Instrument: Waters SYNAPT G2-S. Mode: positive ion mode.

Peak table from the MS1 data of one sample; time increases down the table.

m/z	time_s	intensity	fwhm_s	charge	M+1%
219.9256	844	4.6e2	48	-	-
309.8528	844	2.9e2	48	-	-
335.8615	844	2.7e2	15	-	-
214.8941	844	2.6e2	28	-	-
295.8366	847	7.0e2	56	-	-
179.9907	847	6.7e2	36	-	-
303.8836	847	5.5e2	28	-	-
310.9367	847	5.3e2	32	-	-
412.7643	847	3.7e2	40	-	-
282.2216	847	3.7e2	64	-	-
367.8224	847	2.7e2	20	-	-
323.8317	847	2.4e2	48	-	-
134.9424	847	2.2e2	28	-	-
341.8422	847	2.1e2	41	-	-
344.7949	847	1.8e2	31	-	-
138.9897	852	1.3e3	45	-	-
192.9363	852	5.2e2	33	-	-
259.8545	852	3.0e2	25	-	-
193.9040	852	2.8e2	20	-	-
195.9336	852	2.0e2	28	-	-
197.9063	855	4.7e2	20	-	-
196.4097	855	3.7e2	43	-	-
271.8908	855	3.1e2	33	-	-
259.8883	855	2.6e2	36	-	-
370.8287	855	2.3e2	40	-	-
209.9464	860	4.4e2	32	-	-
131.9640	860	2.6e2	21	-	-
293.8418	860	2.6e2	31	-	-
408.7876	860	2.4e2	28	-	-
332.8244	860	2.0e2	32	-	-
225.8889	860	1.9e2	33	-	-
287.9187	864	6.3e2	25	-	-
220.9342	864	3.0e2	36	-	-
263.8608	864	2.9e2	28	-	-
215.9020	864	1.7e2	28	-	-
329.8459	868	3.9e2	44	-	-
347.8164	868	3.3e2	51	-	-
260.8878	868	3.2e2	40	-	-
258.8594	868	2.4e2	28	-	-
216.9412	868	2.2e2	28	-	-
359.8219	868	2.2e2	33	-	-
377.8492	872	1.8e2	25	-	-
348.8854	875	5.1e2	64	-	-
305.8586	875	1.8e2	40	-	-
135.9456	875	1.8e2	36	-	-
339.8338	880	3.4e2	41	-	-
216.9321	880	2.5e2	40	-	-
335.8664	883	2.6e2	36	-	-
